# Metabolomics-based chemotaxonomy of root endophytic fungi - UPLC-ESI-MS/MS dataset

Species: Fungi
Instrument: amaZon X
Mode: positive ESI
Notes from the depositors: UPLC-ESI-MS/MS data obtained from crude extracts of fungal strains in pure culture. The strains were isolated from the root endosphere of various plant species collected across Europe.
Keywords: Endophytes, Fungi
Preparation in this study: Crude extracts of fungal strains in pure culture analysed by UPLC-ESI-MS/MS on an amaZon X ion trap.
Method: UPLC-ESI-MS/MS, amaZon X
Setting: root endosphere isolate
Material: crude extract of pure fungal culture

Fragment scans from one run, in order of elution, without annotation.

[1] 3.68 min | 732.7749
# M/Z | RelativeIntensity
367.178 | 0.082
406.022 | 0.097
500.021 | 0.073
568.303 | 0.056
569.305 | 0.130
586.178 | 0.081
677.115 | 0.087
714.120 | 0.612
714.313 | 1.000
715.290 | 0.663
716.241 | 0.156
716.470 | 0.052

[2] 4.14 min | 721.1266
# M/Z | RelativeIntensity
394.064 | 0.071
395.936 | 0.066
412.116 | 0.310
412.916 | 0.057
413.119 | 0.082
414.071 | 0.220
414.304 | 0.055
574.263 | 1.000
574.533 | 0.049
575.197 | 0.370
575.513 | 0.126
576.279 | 0.418
577.317 | 0.152
595.115 | 0.055
701.897 | 0.039
704.387 | 0.437
705.362 | 0.243
705.577 | 0.036

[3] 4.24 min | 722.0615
# M/Z | RelativeIntensity
396.081 | 0.011
414.152 | 0.022
501.334 | 0.010
558.313 | 0.014
559.278 | 0.011
576.308 | 0.075
577.276 | 0.028
704.384 | 1.000
704.588 | 0.122
705.342 | 0.415
705.513 | 0.036
706.374 | 0.115
720.358 | 0.020

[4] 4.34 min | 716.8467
# M/Z | RelativeIntensity
212.993 | 0.244
239.023 | 0.116
243.928 | 0.125
372.109 | 0.189
390.023 | 0.408
390.300 | 0.138
391.070 | 0.238
407.997 | 0.615
465.929 | 0.155
570.223 | 0.666
570.428 | 0.109
571.253 | 0.192
698.277 | 1.000
699.305 | 0.736
699.467 | 0.159
700.175 | 0.217
700.377 | 0.258
701.616 | 0.132

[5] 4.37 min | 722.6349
# M/Z | RelativeIntensity
378.084 | 0.042
395.959 | 0.048
413.054 | 0.050
415.084 | 0.035
526.147 | 0.045
558.352 | 0.137
575.281 | 0.093
576.055 | 0.031
576.314 | 0.143
681.960 | 0.028
704.461 | 1.000
705.236 | 0.141
705.447 | 0.353
706.341 | 0.495
706.575 | 0.033
707.115 | 0.041
707.367 | 0.189
707.625 | 0.114

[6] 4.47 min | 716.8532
# M/Z | RelativeIntensity
251.084 | 0.077
390.005 | 0.165
390.155 | 0.154
408.122 | 0.831
448.083 | 0.080
449.803 | 0.212
505.960 | 1.000
570.211 | 0.479
570.404 | 0.242
571.212 | 0.330
572.209 | 0.172
573.208 | 0.087
615.896 | 0.108
654.927 | 0.109
698.308 | 0.200
699.991 | 0.093
700.243 | 0.160
700.521 | 0.290

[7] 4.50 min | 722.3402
# M/Z | RelativeIntensity
394.157 | 0.017
396.139 | 0.022
412.120 | 0.085
413.173 | 0.069
414.129 | 0.068
574.263 | 0.231
575.254 | 0.140
576.267 | 0.156
576.474 | 0.015
577.239 | 0.038
577.478 | 0.013
578.276 | 0.019
704.373 | 0.184
704.596 | 0.016
705.378 | 0.080
706.340 | 0.022
720.348 | 1.000
720.569 | 0.185

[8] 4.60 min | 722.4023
# M/Z | RelativeIntensity
380.159 | 0.025
396.164 | 0.041
398.134 | 0.043
412.175 | 0.045
414.123 | 0.386
414.285 | 0.029
415.105 | 0.108
416.136 | 0.028
574.294 | 0.040
575.251 | 0.052
576.256 | 1.000
576.459 | 0.094
577.280 | 0.343
577.485 | 0.037
578.291 | 0.156
704.422 | 0.064
705.302 | 0.036
720.384 | 0.355

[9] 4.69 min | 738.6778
# M/Z | RelativeIntensity
341.072 | 0.176
368.245 | 0.167
369.106 | 0.154
382.134 | 0.481
383.164 | 0.127
384.050 | 0.314
396.120 | 0.191
397.113 | 0.179
412.007 | 0.176
414.088 | 0.207
558.205 | 0.451
559.277 | 0.142
576.234 | 0.145
706.305 | 0.212
720.336 | 1.000
720.515 | 0.313
721.365 | 0.477
722.243 | 0.227

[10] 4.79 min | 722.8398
# M/Z | RelativeIntensity
378.128 | 0.708
379.133 | 0.207
380.213 | 0.088
396.120 | 0.264
397.170 | 0.152
398.023 | 0.132
399.103 | 0.064
414.108 | 0.439
414.281 | 0.062
415.028 | 0.214
558.247 | 0.082
559.176 | 0.077
576.252 | 1.000
577.302 | 0.404
578.296 | 0.426
704.337 | 0.752
704.546 | 0.090
705.398 | 0.241

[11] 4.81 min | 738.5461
# M/Z | RelativeIntensity
356.959 | 0.099
368.194 | 0.121
369.023 | 0.092
380.022 | 0.148
396.166 | 0.504
397.007 | 0.199
412.064 | 0.206
430.115 | 0.423
511.116 | 0.190
558.179 | 0.109
592.200 | 0.217
692.312 | 0.490
693.344 | 0.230
694.428 | 0.119
714.585 | 0.092
719.259 | 0.139
720.376 | 1.000
721.394 | 0.588

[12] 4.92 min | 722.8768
# M/Z | RelativeIntensity
305.022 | 0.087
378.080 | 0.165
380.090 | 0.117
390.928 | 0.100
396.088 | 0.204
398.108 | 0.410
399.241 | 0.126
414.128 | 0.169
415.959 | 0.078
576.266 | 0.685
577.250 | 0.180
578.390 | 0.075
579.327 | 0.167
704.341 | 1.000
704.444 | 0.108
705.394 | 0.845
706.431 | 0.075
721.241 | 0.246

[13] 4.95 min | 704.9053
# M/Z | RelativeIntensity
364.120 | 1.000
365.097 | 0.230
378.164 | 0.220
379.116 | 0.638
380.194 | 0.366
381.135 | 0.111
396.100 | 0.261
396.287 | 0.100
397.228 | 0.138
398.110 | 0.591
399.044 | 0.137
558.249 | 0.946
559.207 | 0.508
560.231 | 0.906
560.425 | 0.137
561.355 | 0.296
688.237 | 0.117
689.332 | 0.115

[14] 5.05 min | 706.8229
# M/Z | RelativeIntensity
366.114 | 0.011
380.228 | 0.060
381.197 | 0.014
398.174 | 0.322
399.174 | 0.097
400.109 | 0.020
560.272 | 1.000
560.500 | 0.046
561.244 | 0.387
561.464 | 0.047
562.229 | 0.074
562.430 | 0.011

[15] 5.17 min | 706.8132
# M/Z | RelativeIntensity
366.229 | 0.016
380.130 | 0.062
380.321 | 0.011
381.205 | 0.032
382.169 | 0.012
398.168 | 0.393
399.178 | 0.132
400.187 | 0.012
426.182 | 0.011
560.298 | 1.000
560.481 | 0.119
561.245 | 0.500
561.498 | 0.013
562.247 | 0.088
562.463 | 0.014
563.337 | 0.013
704.421 | 0.041

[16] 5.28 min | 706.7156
# M/Z | RelativeIntensity
367.183 | 0.012
379.957 | 0.013
380.140 | 0.038
384.212 | 0.023
398.162 | 0.370
399.146 | 0.096
400.324 | 0.013
528.036 | 0.010
560.275 | 1.000
560.485 | 0.061
561.249 | 0.395
562.268 | 0.050
563.230 | 0.016

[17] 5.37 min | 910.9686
# M/Z | RelativeIntensity
398.125 | 1.000
399.176 | 0.396
453.553 | 0.281
458.835 | 0.196
560.211 | 0.163
640.991 | 0.144
658.116 | 0.151
658.957 | 0.234
661.144 | 0.217
706.368 | 0.230
707.339 | 0.212
708.391 | 0.313
764.440 | 0.721
765.309 | 0.522
765.502 | 0.575
766.518 | 0.219
767.369 | 0.253
909.241 | 0.147

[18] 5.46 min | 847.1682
# M/Z | RelativeIntensity
292.830 | 0.055
449.959 | 0.044
478.902 | 0.031
493.983 | 0.057
538.935 | 0.047
560.212 | 0.035
580.973 | 0.030
582.003 | 1.000
582.970 | 0.626
583.971 | 0.347
584.152 | 0.033
604.953 | 0.048
605.305 | 0.029
606.258 | 0.030
606.880 | 0.032
672.454 | 0.028
673.310 | 0.104
702.378 | 0.043

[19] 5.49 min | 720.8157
# M/Z | RelativeIntensity
380.115 | 0.033
396.059 | 0.059
412.083 | 0.342
413.295 | 0.051
414.175 | 0.036
441.865 | 0.039
457.079 | 0.049
557.991 | 0.039
558.366 | 0.050
574.226 | 1.000
574.435 | 0.234
575.285 | 0.742
575.804 | 0.030
576.249 | 0.144
576.424 | 0.081
646.272 | 0.037
704.377 | 0.322
705.369 | 0.075

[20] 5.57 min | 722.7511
# M/Z | RelativeIntensity
203.992 | 0.111
204.163 | 0.035
380.120 | 0.048
396.155 | 0.042
576.275 | 0.115
577.241 | 0.031
662.410 | 0.036
663.449 | 0.029
676.296 | 0.036
677.262 | 0.033
690.340 | 0.937
690.643 | 0.051
691.330 | 0.325
692.368 | 0.040
704.366 | 1.000
705.335 | 0.450
705.584 | 0.038
706.326 | 0.099

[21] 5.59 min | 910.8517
# M/Z | RelativeIntensity
272.054 | 0.048
398.119 | 0.331
399.162 | 0.130
688.358 | 0.051
748.425 | 1.000
749.432 | 0.911
749.613 | 0.084
750.386 | 0.292
764.412 | 0.748
764.583 | 0.138
764.710 | 0.048
765.415 | 0.860
766.422 | 0.265
767.343 | 0.070
850.533 | 0.345
851.470 | 0.408
852.577 | 0.125
853.460 | 0.039

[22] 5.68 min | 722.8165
# M/Z | RelativeIntensity
204.086 | 0.098
271.175 | 0.045
380.078 | 0.100
381.116 | 0.079
414.059 | 0.078
542.167 | 0.047
544.326 | 0.057
576.260 | 0.079
577.172 | 0.062
664.335 | 0.047
676.412 | 0.055
690.351 | 0.785
691.337 | 0.228
692.250 | 0.143
704.383 | 1.000
705.332 | 0.393
705.552 | 0.090
706.387 | 0.156

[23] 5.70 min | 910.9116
# M/Z | RelativeIntensity
398.131 | 0.615
399.203 | 0.126
602.266 | 0.202
604.398 | 0.130
704.391 | 0.100
706.459 | 0.112
748.336 | 0.739
748.539 | 0.307
749.372 | 0.757
750.444 | 0.342
764.417 | 1.000
765.452 | 0.722
766.471 | 0.508
850.542 | 0.496
851.471 | 0.475
852.479 | 0.300
872.587 | 0.123
879.357 | 0.142

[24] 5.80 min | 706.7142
# M/Z | RelativeIntensity
249.053 | 0.014
270.990 | 0.015
306.928 | 0.012
319.993 | 0.015
326.928 | 0.034
345.085 | 0.027
380.200 | 0.053
398.186 | 0.218
399.142 | 0.111
441.209 | 0.014
455.021 | 0.010
470.740 | 0.011
560.271 | 1.000
561.255 | 0.458
562.226 | 0.075
562.484 | 0.041
563.170 | 0.014
578.575 | 0.015

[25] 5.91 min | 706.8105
# M/Z | RelativeIntensity
205.178 | 0.028
253.022 | 0.071
318.865 | 0.019
366.245 | 0.035
380.168 | 0.066
398.194 | 0.250
399.109 | 0.278
416.866 | 0.081
440.179 | 0.024
444.053 | 0.018
498.054 | 0.020
545.304 | 0.035
560.262 | 1.000
561.224 | 0.341
562.193 | 0.043
607.303 | 0.026
619.147 | 0.025
685.960 | 0.019

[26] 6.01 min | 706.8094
# M/Z | RelativeIntensity
249.053 | 0.078
364.928 | 0.026
398.161 | 0.247
398.933 | 0.066
399.203 | 0.034
560.269 | 1.000
561.290 | 0.400
562.241 | 0.104
563.587 | 0.030
580.054 | 0.035
597.115 | 0.068
625.058 | 0.038
625.456 | 0.021
652.803 | 0.021
666.480 | 0.021
669.220 | 0.046
687.303 | 0.030
690.303 | 0.077

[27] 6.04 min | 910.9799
# M/Z | RelativeIntensity
430.088 | 0.321
531.059 | 0.523
570.710 | 0.249
653.741 | 0.250
749.456 | 0.490
764.283 | 0.386
764.500 | 0.349
765.492 | 1.000
766.392 | 0.300
821.147 | 0.265
835.209 | 0.281
850.222 | 0.304
850.465 | 0.350
850.685 | 0.293
853.241 | 0.235
865.226 | 0.238
878.428 | 0.238
892.147 | 0.320

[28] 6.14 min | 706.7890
# M/Z | RelativeIntensity
237.991 | 0.020
367.115 | 0.041
398.091 | 0.535
399.067 | 0.054
411.150 | 0.040
417.803 | 0.026
456.053 | 0.026
498.834 | 0.037
506.816 | 0.043
530.100 | 0.020
533.054 | 0.020
560.211 | 1.000
560.416 | 0.223
560.837 | 0.070
561.260 | 0.326
562.326 | 0.084
570.928 | 0.087
689.274 | 0.043

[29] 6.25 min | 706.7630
# M/Z | RelativeIntensity
201.991 | 0.051
337.678 | 0.037
365.990 | 0.071
380.078 | 0.049
398.160 | 0.216
399.050 | 0.097
399.170 | 0.037
426.803 | 0.031
441.086 | 0.026
519.990 | 0.022
531.209 | 0.029
551.022 | 0.022
560.301 | 1.000
561.223 | 0.490
562.149 | 0.028
563.427 | 0.025
606.835 | 0.029
648.170 | 0.089

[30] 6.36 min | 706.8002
# M/Z | RelativeIntensity
366.225 | 0.151
367.131 | 0.228
380.087 | 0.091
398.143 | 0.400
399.069 | 0.140
410.053 | 0.096
454.897 | 0.180
464.146 | 0.106
489.865 | 0.109
560.201 | 1.000
560.395 | 0.234
561.260 | 0.305
562.240 | 0.155
576.900 | 0.096
588.366 | 0.122
631.117 | 0.163
648.062 | 0.136
669.303 | 0.112

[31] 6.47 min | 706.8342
# M/Z | RelativeIntensity
252.991 | 0.202
366.210 | 0.102
398.091 | 0.315
398.291 | 0.090
399.236 | 0.124
426.115 | 0.081
486.928 | 0.105
493.795 | 0.140
494.869 | 0.169
521.835 | 0.179
526.271 | 0.077
560.344 | 1.000
561.132 | 0.077
561.320 | 0.269
562.209 | 0.147
600.209 | 0.057
625.053 | 0.208
687.290 | 0.095

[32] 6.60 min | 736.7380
# M/Z | RelativeIntensity
226.929 | 0.168
248.085 | 0.113
272.147 | 0.104
283.916 | 0.157
311.054 | 0.123
382.014 | 0.111
398.084 | 0.166
410.074 | 1.000
411.120 | 0.134
428.055 | 0.708
429.071 | 0.445
480.834 | 0.112
498.085 | 0.123
590.292 | 0.609
604.304 | 0.112
694.084 | 0.114
710.024 | 0.139
717.268 | 0.350

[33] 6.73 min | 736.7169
# M/Z | RelativeIntensity
227.084 | 0.230
232.990 | 0.189
243.022 | 0.214
310.127 | 0.417
380.303 | 0.276
409.897 | 0.371
452.834 | 1.000
513.084 | 0.249
513.929 | 0.349
533.178 | 0.194
573.272 | 0.332
590.326 | 0.869
654.460 | 0.221
662.147 | 0.573
681.338 | 0.182
692.085 | 0.197
702.304 | 0.894
717.209 | 0.437

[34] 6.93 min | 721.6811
# M/Z | RelativeIntensity
298.000 | 0.098
358.968 | 0.184
376.967 | 0.162
377.124 | 0.142
378.101 | 0.155
395.027 | 0.165
396.005 | 0.179
413.042 | 0.358
421.147 | 0.118
481.027 | 0.133
605.147 | 0.118
685.456 | 0.274
686.210 | 0.102
702.253 | 0.176
703.263 | 1.000
703.478 | 0.205
703.779 | 0.099
704.387 | 0.319

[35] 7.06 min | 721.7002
# M/Z | RelativeIntensity
208.053 | 0.103
234.844 | 0.142
262.084 | 0.094
358.900 | 0.085
377.079 | 0.533
412.055 | 0.097
412.897 | 0.225
414.014 | 0.120
461.054 | 0.083
558.210 | 0.094
594.147 | 0.081
657.178 | 0.126
685.281 | 0.193
686.216 | 0.088
702.616 | 0.092
703.277 | 1.000
704.216 | 0.221
704.417 | 0.281

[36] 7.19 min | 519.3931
# M/Z | RelativeIntensity
256.959 | 0.091
262.896 | 0.091
270.865 | 0.070
286.937 | 1.000
437.084 | 0.114
437.741 | 0.114
503.114 | 0.055
504.897 | 0.323

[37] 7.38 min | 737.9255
# M/Z | RelativeIntensity
279.053 | 0.057
313.022 | 0.051
324.053 | 0.059
394.091 | 0.075
410.984 | 0.210
429.099 | 0.827
430.029 | 0.152
431.000 | 0.071
437.897 | 0.073
556.178 | 0.085
591.248 | 0.448
593.178 | 0.142
703.326 | 0.088
718.326 | 1.000
718.554 | 0.133
719.417 | 0.382
720.171 | 0.133
720.332 | 0.052

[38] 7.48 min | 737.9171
# M/Z | RelativeIntensity
295.304 | 0.328
353.178 | 0.227
393.165 | 0.210
411.313 | 0.161
428.983 | 0.704
430.080 | 0.222
431.001 | 0.403
454.991 | 0.150
486.053 | 0.135
557.303 | 0.169
590.447 | 0.163
622.056 | 0.315
665.147 | 0.180
674.891 | 0.265
710.554 | 0.147
718.283 | 1.000
719.437 | 0.333
720.460 | 0.138

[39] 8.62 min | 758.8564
# M/Z | RelativeIntensity
330.147 | 0.221
354.909 | 0.382
465.109 | 0.282
579.147 | 0.366
582.178 | 0.352
594.584 | 0.261
668.058 | 0.359
696.404 | 0.698
699.241 | 0.759
708.085 | 0.331
711.459 | 0.258
711.837 | 0.240
712.616 | 0.232
722.585 | 0.537
725.334 | 0.380
739.431 | 0.436
741.351 | 1.000
742.585 | 0.412

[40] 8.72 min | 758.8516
# M/Z | RelativeIntensity
502.143 | 0.571
508.959 | 0.531
623.460 | 0.500
675.553 | 0.352
678.089 | 0.400
704.587 | 0.385
705.272 | 0.331
708.647 | 0.332
708.963 | 0.482
713.739 | 1.000
722.294 | 0.380
723.212 | 0.382
724.523 | 0.673
726.459 | 0.565
739.460 | 0.634
740.550 | 0.714
741.317 | 0.630
743.522 | 0.426

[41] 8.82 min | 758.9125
# M/Z | RelativeIntensity
318.160 | 0.185
413.084 | 0.184
432.085 | 0.121
496.147 | 0.106
659.169 | 0.259
676.396 | 0.098
681.210 | 0.143
704.963 | 0.135
705.560 | 0.124
720.991 | 0.098
722.458 | 0.360
723.387 | 0.246
723.596 | 0.130
740.595 | 1.000
741.573 | 0.634
741.947 | 0.115
742.271 | 0.173
742.509 | 0.291

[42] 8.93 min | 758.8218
# M/Z | RelativeIntensity
318.111 | 0.284
329.053 | 0.106
461.022 | 0.116
503.272 | 0.090
526.646 | 0.090
544.539 | 0.123
589.746 | 0.090
629.209 | 0.106
669.397 | 0.128
714.436 | 0.101
722.571 | 0.150
723.546 | 0.179
729.941 | 0.109
738.366 | 0.096
739.387 | 0.113
740.461 | 1.000
741.544 | 0.469
742.537 | 0.197

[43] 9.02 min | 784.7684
# M/Z | RelativeIntensity
261.928 | 0.550
318.053 | 0.955
462.960 | 0.464
511.084 | 0.587
520.085 | 0.410
534.865 | 0.384
625.084 | 0.401
702.088 | 0.511
702.608 | 0.632
723.509 | 0.421
738.428 | 0.570
740.359 | 0.833
747.280 | 0.583
748.185 | 1.000
750.411 | 0.461
767.090 | 0.639
767.363 | 0.742
768.388 | 0.992

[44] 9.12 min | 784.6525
# M/Z | RelativeIntensity
324.866 | 0.480
358.022 | 0.628
403.107 | 0.702
424.694 | 0.580
457.209 | 0.552
472.180 | 0.413
499.084 | 1.000
506.044 | 0.436
541.991 | 0.538
636.147 | 0.475
668.915 | 0.435
739.067 | 0.741
747.148 | 0.473
748.523 | 0.505
763.928 | 0.531
765.991 | 0.631
767.460 | 0.423
769.209 | 0.550

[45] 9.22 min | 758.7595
# M/Z | RelativeIntensity
302.928 | 0.130
318.083 | 0.355
337.116 | 0.165
377.100 | 0.193
464.082 | 0.213
479.209 | 0.221
482.115 | 0.179
496.209 | 0.139
517.240 | 0.182
704.676 | 0.176
705.553 | 0.141
722.559 | 0.569
723.499 | 0.277
739.534 | 1.000
740.516 | 0.864
741.554 | 0.419
742.275 | 0.211
742.551 | 0.142

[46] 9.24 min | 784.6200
# M/Z | RelativeIntensity
410.273 | 0.314
452.959 | 0.384
469.996 | 0.299
487.022 | 0.316
489.071 | 1.000
490.175 | 0.701
494.053 | 0.438
598.272 | 0.368
633.147 | 0.374
667.487 | 0.497
706.397 | 0.308
723.241 | 0.310
735.303 | 0.397
761.647 | 0.458
765.355 | 0.643
766.388 | 0.927
766.665 | 0.974
768.326 | 0.749

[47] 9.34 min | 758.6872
# M/Z | RelativeIntensity
344.935 | 0.193
434.117 | 0.302
465.020 | 0.336
480.053 | 0.229
483.113 | 0.464
524.248 | 0.292
584.240 | 0.272
631.242 | 0.297
679.397 | 0.193
706.210 | 0.246
721.370 | 0.504
722.517 | 0.351
723.304 | 0.255
739.451 | 0.502
740.240 | 0.399
740.613 | 1.000
741.163 | 0.601
741.588 | 0.832

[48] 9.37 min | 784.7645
# M/Z | RelativeIntensity
258.835 | 0.399
265.959 | 0.737
276.025 | 0.390
287.023 | 0.450
308.179 | 0.416
318.011 | 0.781
469.116 | 0.504
482.491 | 0.892
494.000 | 0.426
662.147 | 0.639
701.951 | 0.402
720.335 | 0.561
750.461 | 0.454
765.410 | 1.000
766.364 | 0.474
767.427 | 0.397
768.291 | 0.854
768.528 | 0.668

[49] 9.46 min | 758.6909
# M/Z | RelativeIntensity
265.141 | 0.219
422.210 | 0.151
440.119 | 0.132
482.117 | 0.220
575.399 | 0.177
681.148 | 0.257
697.366 | 0.185
714.428 | 0.147
715.213 | 0.150
721.560 | 0.367
725.215 | 0.163
739.354 | 0.493
739.518 | 0.279
740.470 | 1.000
740.819 | 0.177
741.357 | 0.722
742.427 | 0.480
742.700 | 0.180

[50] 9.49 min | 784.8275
# M/Z | RelativeIntensity
283.929 | 0.371
410.928 | 0.377
471.147 | 0.330
488.085 | 0.419
494.145 | 0.384
510.105 | 0.452
520.272 | 0.462
680.272 | 0.433
708.397 | 0.349
723.196 | 0.369
739.366 | 0.410
748.834 | 0.439
749.436 | 0.363
750.523 | 0.407
766.399 | 0.854
767.292 | 0.421
767.491 | 0.791
768.475 | 1.000

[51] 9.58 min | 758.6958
# M/Z | RelativeIntensity
264.084 | 0.191
287.959 | 0.191
290.084 | 0.231
383.022 | 0.230
432.940 | 0.190
479.022 | 0.209
484.182 | 0.235
502.162 | 0.617
578.866 | 0.250
640.121 | 0.205
721.565 | 0.270
722.425 | 0.251
724.405 | 0.272
735.115 | 0.196
739.465 | 1.000
740.550 | 0.776
741.524 | 0.777
742.503 | 0.323

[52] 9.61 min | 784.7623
# M/Z | RelativeIntensity
300.159 | 0.253
386.241 | 0.199
395.084 | 0.183
468.834 | 0.190
480.241 | 0.164
488.950 | 0.213
511.147 | 0.203
519.741 | 0.345
543.990 | 0.277
605.523 | 0.275
614.272 | 0.219
642.247 | 0.172
705.428 | 0.185
739.334 | 0.202
750.580 | 0.164
766.022 | 0.356
767.288 | 0.259
768.399 | 1.000

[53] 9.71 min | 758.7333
# M/Z | RelativeIntensity
289.991 | 0.252
334.095 | 0.308
423.104 | 0.310
494.241 | 0.203
500.803 | 0.319
574.897 | 0.271
623.147 | 0.225
721.225 | 0.443
722.501 | 0.211
723.555 | 0.247
738.588 | 0.219
739.487 | 0.355
739.634 | 0.230
740.445 | 1.000
741.259 | 0.428
741.564 | 0.880
742.550 | 0.296
749.522 | 0.397

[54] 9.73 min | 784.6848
# M/Z | RelativeIntensity
360.897 | 0.282
371.959 | 0.245
394.149 | 0.534
408.991 | 0.253
508.897 | 0.239
540.931 | 0.462
628.162 | 0.245
631.117 | 0.249
670.898 | 0.275
695.429 | 0.236
696.349 | 0.315
729.279 | 0.443
750.494 | 0.432
765.466 | 0.352
766.321 | 1.000
766.632 | 0.259
767.262 | 0.316
768.527 | 0.852

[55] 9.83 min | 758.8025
# M/Z | RelativeIntensity
300.111 | 0.191
319.086 | 0.084
423.936 | 0.088
478.143 | 0.091
484.116 | 0.081
501.153 | 0.074
502.193 | 0.132
570.178 | 0.134
641.366 | 0.092
671.179 | 0.155
706.772 | 0.076
722.490 | 0.514
739.455 | 0.482
740.535 | 1.000
741.147 | 0.078
741.523 | 0.643
742.415 | 0.098
757.260 | 0.182

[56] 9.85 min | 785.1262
# M/Z | RelativeIntensity
318.208 | 0.086
434.083 | 0.075
455.397 | 0.070
486.088 | 0.087
494.117 | 0.128
503.334 | 0.066
512.008 | 0.086
512.239 | 0.064
565.553 | 0.071
701.905 | 0.067
705.968 | 0.101
722.572 | 0.126
732.562 | 0.103
750.435 | 0.359
765.380 | 0.066
766.462 | 0.139
768.439 | 1.000
768.723 | 0.070

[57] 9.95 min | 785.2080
# M/Z | RelativeIntensity
431.022 | 0.086
444.022 | 0.098
494.191 | 0.086
512.154 | 0.114
577.211 | 0.109
705.240 | 0.074
731.054 | 0.111
738.177 | 0.101
743.147 | 0.082
744.203 | 0.091
748.460 | 0.076
750.532 | 0.156
751.380 | 0.076
762.117 | 0.091
765.341 | 0.129
766.364 | 0.089
767.394 | 0.178
768.475 | 1.000

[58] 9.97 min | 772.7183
# M/Z | RelativeIntensity
234.022 | 0.127
300.120 | 0.232
314.992 | 0.140
485.963 | 0.128
498.023 | 0.137
516.172 | 0.285
523.049 | 0.117
673.369 | 0.173
685.313 | 0.298
719.551 | 0.145
726.147 | 0.122
736.387 | 0.332
737.534 | 0.323
753.476 | 0.173
754.485 | 1.000
754.661 | 0.154
755.435 | 0.486
756.598 | 0.372

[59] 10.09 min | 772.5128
# M/Z | RelativeIntensity
300.174 | 0.110
375.115 | 0.055
394.084 | 0.064
454.303 | 0.056
480.011 | 0.078
556.693 | 0.057
691.647 | 0.100
718.455 | 0.066
724.742 | 0.055
735.479 | 0.110
736.479 | 0.279
737.552 | 0.118
738.455 | 0.205
752.533 | 0.071
753.208 | 0.057
754.495 | 1.000
755.571 | 0.426
756.542 | 0.139

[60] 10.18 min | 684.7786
# M/Z | RelativeIntensity
241.991 | 0.023
246.991 | 0.026
282.051 | 0.048
326.928 | 0.020
334.961 | 0.037
356.959 | 0.019
426.130 | 0.048
575.211 | 0.032
630.572 | 0.023
648.558 | 0.116
649.623 | 0.073
650.032 | 0.033
650.699 | 0.030
666.579 | 1.000
666.882 | 0.038
667.608 | 0.582
668.269 | 0.042
668.565 | 0.127

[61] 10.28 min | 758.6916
# M/Z | RelativeIntensity
299.993 | 0.170
301.095 | 0.127
482.966 | 0.099
502.274 | 0.102
511.084 | 0.087
575.408 | 0.092
593.304 | 0.129
627.370 | 0.135
641.178 | 0.100
675.294 | 0.182
693.804 | 0.125
722.550 | 0.151
723.489 | 0.248
738.868 | 0.094
739.273 | 0.120
739.522 | 0.162
740.504 | 1.000
741.479 | 0.397

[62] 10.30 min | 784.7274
# M/Z | RelativeIntensity
270.991 | 0.248
300.147 | 0.377
448.960 | 0.538
466.231 | 0.234
487.710 | 0.238
502.334 | 0.228
507.042 | 0.458
514.022 | 0.353
687.335 | 0.249
698.241 | 0.229
713.249 | 0.281
739.296 | 0.220
748.471 | 0.258
765.300 | 0.367
766.388 | 0.611
767.276 | 0.750
767.587 | 0.348
768.473 | 1.000

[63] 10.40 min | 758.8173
# M/Z | RelativeIntensity
256.256 | 0.076
265.085 | 0.078
300.144 | 0.359
354.093 | 0.163
492.272 | 0.071
570.117 | 0.104
585.428 | 0.083
646.303 | 0.096
721.338 | 0.134
722.530 | 0.286
723.545 | 0.096
724.566 | 0.081
739.485 | 0.332
740.539 | 1.000
741.097 | 0.129
741.305 | 0.162
741.619 | 0.132
742.549 | 0.074

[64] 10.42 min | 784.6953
# M/Z | RelativeIntensity
239.928 | 0.250
422.209 | 0.274
487.240 | 0.328
502.273 | 0.361
511.206 | 0.340
558.429 | 0.425
587.118 | 0.360
601.411 | 0.475
613.422 | 0.515
643.576 | 0.293
701.086 | 0.356
702.147 | 0.291
748.345 | 0.488
765.184 | 0.306
765.448 | 0.859
766.531 | 0.395
767.591 | 0.393
768.397 | 1.000

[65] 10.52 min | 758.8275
# M/Z | RelativeIntensity
331.936 | 0.058
377.053 | 0.068
391.866 | 0.053
501.072 | 0.053
502.170 | 0.055
587.423 | 0.071
678.464 | 0.063
714.366 | 0.053
721.264 | 0.082
721.611 | 0.079
722.510 | 0.232
723.508 | 0.065
738.513 | 0.123
739.552 | 1.000
740.477 | 0.723
741.055 | 0.074
741.534 | 0.362
742.731 | 0.104

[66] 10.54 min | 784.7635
# M/Z | RelativeIntensity
338.084 | 0.453
370.023 | 0.545
402.960 | 0.379
511.270 | 0.584
522.241 | 0.854
624.370 | 0.437
643.370 | 0.770
702.803 | 1.000
718.398 | 0.591
722.405 | 0.689
736.959 | 0.442
741.585 | 0.380
750.254 | 0.515
765.024 | 0.376
765.500 | 0.386
766.507 | 0.908
767.210 | 0.410
768.521 | 0.725

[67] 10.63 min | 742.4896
# M/Z | RelativeIntensity
426.110 | 0.018
437.046 | 0.020
438.223 | 0.058
468.134 | 0.028
469.116 | 0.014
548.272 | 0.015
600.367 | 0.027
688.473 | 0.030
689.513 | 0.031
706.056 | 0.021
706.535 | 0.166
707.370 | 0.034
707.574 | 0.046
722.467 | 0.039
723.488 | 0.021
724.522 | 1.000
725.527 | 0.605
726.515 | 0.023

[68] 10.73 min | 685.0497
# M/Z | RelativeIntensity
282.146 | 0.039
300.272 | 0.019
426.054 | 0.019
450.053 | 0.020
456.128 | 0.020
480.410 | 0.018
503.047 | 0.040
504.127 | 0.025
600.100 | 0.021
631.730 | 0.028
648.348 | 0.022
648.706 | 0.051
649.860 | 0.020
665.417 | 0.019
666.612 | 1.000
666.961 | 0.026
667.615 | 0.384
668.635 | 0.133

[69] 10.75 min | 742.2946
# M/Z | RelativeIntensity
424.154 | 0.020
438.256 | 0.034
442.089 | 0.022
448.099 | 0.021
467.147 | 0.019
484.085 | 0.042
599.481 | 0.016
601.445 | 0.015
668.616 | 0.019
686.384 | 0.038
687.420 | 0.025
704.483 | 0.091
705.586 | 0.063
706.503 | 0.022
722.503 | 1.000
723.473 | 0.548
724.505 | 0.201
725.520 | 0.111

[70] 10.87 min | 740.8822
# M/Z | RelativeIntensity
297.371 | 0.084
396.022 | 0.048
568.229 | 0.045
580.679 | 0.048
599.255 | 0.078
599.453 | 0.110
601.451 | 0.198
669.365 | 0.045
704.180 | 0.044
704.509 | 0.112
705.435 | 0.094
721.053 | 0.058
721.442 | 0.143
722.526 | 1.000
723.114 | 0.059
723.457 | 0.479
723.647 | 0.122
724.522 | 0.297

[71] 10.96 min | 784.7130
# M/Z | RelativeIntensity
356.147 | 0.682
370.898 | 0.370
423.116 | 0.483
511.202 | 0.455
529.228 | 0.458
551.303 | 0.463
613.290 | 0.668
664.335 | 0.437
701.195 | 0.504
701.434 | 0.518
703.426 | 0.408
749.354 | 0.362
750.245 | 0.376
753.232 | 0.616
758.553 | 0.373
765.281 | 0.563
766.388 | 0.732
768.556 | 1.000

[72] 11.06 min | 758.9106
# M/Z | RelativeIntensity
300.084 | 0.382
331.937 | 0.492
333.897 | 0.385
441.066 | 0.559
479.000 | 0.380
480.210 | 0.468
575.444 | 0.540
586.397 | 0.397
598.023 | 0.412
677.414 | 0.653
684.366 | 0.575
722.513 | 0.431
723.437 | 0.510
738.462 | 0.385
739.626 | 0.771
739.968 | 0.378
740.582 | 0.727
741.465 | 1.000

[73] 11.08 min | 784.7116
# M/Z | RelativeIntensity
244.037 | 0.557
318.928 | 0.422
397.990 | 0.408
484.085 | 0.384
561.147 | 0.598
564.553 | 0.353
573.460 | 0.457
588.404 | 0.346
600.491 | 0.377
614.413 | 0.628
731.022 | 0.446
738.836 | 0.350
747.440 | 0.561
748.404 | 0.749
766.627 | 0.423
767.441 | 1.000
768.527 | 0.350
774.960 | 0.674

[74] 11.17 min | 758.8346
# M/Z | RelativeIntensity
318.199 | 0.612
319.182 | 0.177
330.781 | 0.158
341.064 | 0.169
410.001 | 0.157
423.031 | 1.000
441.010 | 0.804
678.085 | 0.243
684.459 | 0.167
721.310 | 0.174
724.544 | 0.172
739.508 | 0.356
739.726 | 0.256
740.280 | 0.234
740.551 | 0.384
741.475 | 0.533
742.139 | 0.398
742.426 | 0.160
